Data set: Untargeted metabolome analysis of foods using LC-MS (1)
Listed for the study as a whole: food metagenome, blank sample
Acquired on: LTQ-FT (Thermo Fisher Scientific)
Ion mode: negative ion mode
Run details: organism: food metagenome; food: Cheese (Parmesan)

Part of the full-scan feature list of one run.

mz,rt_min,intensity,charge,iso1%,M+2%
613.786,54.01,1.3e4,-,-,-
321.044,54.05,4.1e4,1,18,5
867.941,54.09,2.2e4,2,100,-
884.947,54.09,1.4e4,2,90,-
1292.668,54.12,1.1e4,1,75,49
1163.614,54.17,1.4e4,1,72,28
832.387,54.21,1.6e4,1,38,15
933.438,54.21,1.2e4,1,51,22
569.261,54.30,1.4e4,1,34,-
1307.690,54.43,3.1e4,2,157,-
1109.661,54.50,1.5e4,1,52,20
980.618,54.50,1.5e4,1,53,25
1308.693,54.53,4.2e4,-,-,-
525.231,54.53,2.1e4,-,-,-
1309.195,54.53,2.1e4,1,20,-
1400.728,54.53,1.4e4,1,38,-
613.800,54.56,1.6e4,-,-,-
789.169,54.56,1.3e4,-,-,-
230.139,54.60,3.4e4,-,-,-
877.386,54.60,2.4e4,1,20,-
690.540,54.63,2.6e4,-,-,-
613.815,54.63,2.4e4,-,-,-
493.259,54.63,2.4e4,1,22,-
351.091,54.63,1.5e4,1,25,-
1381.040,54.63,1.4e4,-,-,-
692.329,54.63,1.4e4,-,-,-
1170.133,54.63,1.3e4,1,44,-
509.298,54.63,1.3e4,1,43,-
920.712,54.63,1.1e4,-,-,-
1484.275,54.66,6.5e4,2,216,-
1453.218,54.66,5.9e4,2,174,-
853.944,54.66,2.1e4,2,80,-
424.953,54.66,1.4e4,-,-,-
394.599,54.66,1.2e4,-,-,-
1473.279,54.66,1.2e4,-,-,-
613.835,54.69,2.5e4,-,-,-
690.547,54.72,1.5e4,-,-,-
1484.277,54.78,6.5e4,2,183,-
1486.283,54.78,3.0e4,1,21,-
789.211,54.78,1.9e4,-,-,-
1471.281,54.78,1.3e4,2,167,-
1219.582,54.82,2.6e4,1,80,-
1205.659,54.82,1.4e4,1,67,-
1295.692,54.82,1.2e4,1,65,-
1197.652,54.82,1.2e4,1,85,-
1169.632,54.82,1.2e4,-,-,-
461.287,54.89,5.8e4,1,26,-
1198.530,54.89,2.1e4,1,44,-
335.107,54.89,1.5e4,-,-,-
1267.696,54.89,1.4e4,1,67,32
951.988,54.89,1.4e4,1,76,-
690.542,54.95,2.1e4,-,-,-
613.825,54.98,3.0e4,-,-,-
552.446,54.98,1.8e4,-,-,-
980.620,54.98,1.6e4,1,57,-
424.960,54.98,1.5e4,-,-,-
460.374,54.98,1.2e4,-,-,-
1336.768,54.98,1.1e4,3,245,-
1451.770,55.01,4.3e4,2,164,-
690.556,55.01,2.9e4,-,-,-
552.441,55.01,1.5e4,-,-,-
424.956,55.01,1.3e4,-,-,-
839.170,55.01,1.2e4,-,-,-
394.602,55.01,1.2e4,-,-,-
920.730,55.01,1.2e4,-,-,-
843.105,55.05,3.5e4,-,-,-
613.837,55.05,3.4e4,-,-,-
1354.187,55.05,2.7e4,2,148,-
747.094,55.05,2.6e4,-,-,-
612.650,55.05,2.3e4,-,-,-
552.454,55.05,2.3e4,-,-,-
1122.373,55.05,2.0e4,-,-,-
519.215,55.05,1.9e4,2,51,-
560.762,55.05,1.8e4,-,-,-
562.076,55.05,1.8e4,-,-,-
846.081,55.05,1.6e4,1,78,-
424.965,55.05,1.6e4,-,-,-
483.075,55.05,1.5e4,-,-,-
460.379,55.05,1.4e4,-,-,-
1348.939,55.05,1.3e4,-,-,-
1336.576,55.05,1.3e4,-,-,-
1354.018,55.05,1.3e4,-,-,-
1367.697,55.05,1.2e4,2,161,-
520.341,55.05,1.2e4,-,-,-
613.696,55.05,1.1e4,-,-,-
1343.901,55.05,1.1e4,-,-,-
562.956,55.08,4.0e4,-,-,-
964.836,55.08,3.8e4,-,-,-
962.255,55.08,3.8e4,-,-,-
517.720,55.08,3.5e4,-,-,-
561.199,55.08,3.2e4,-,-,-
614.744,55.08,2.9e4,-,-,-
673.225,55.08,2.8e4,-,-,-
563.839,55.08,2.8e4,-,-,-
750.211,55.08,2.8e4,-,-,-
959.688,55.08,2.7e4,-,-,-
1120.625,55.08,2.6e4,-,-,-
967.431,55.08,2.5e4,-,-,-
748.649,55.08,2.4e4,-,-,-
560.324,55.08,2.4e4,-,-,-
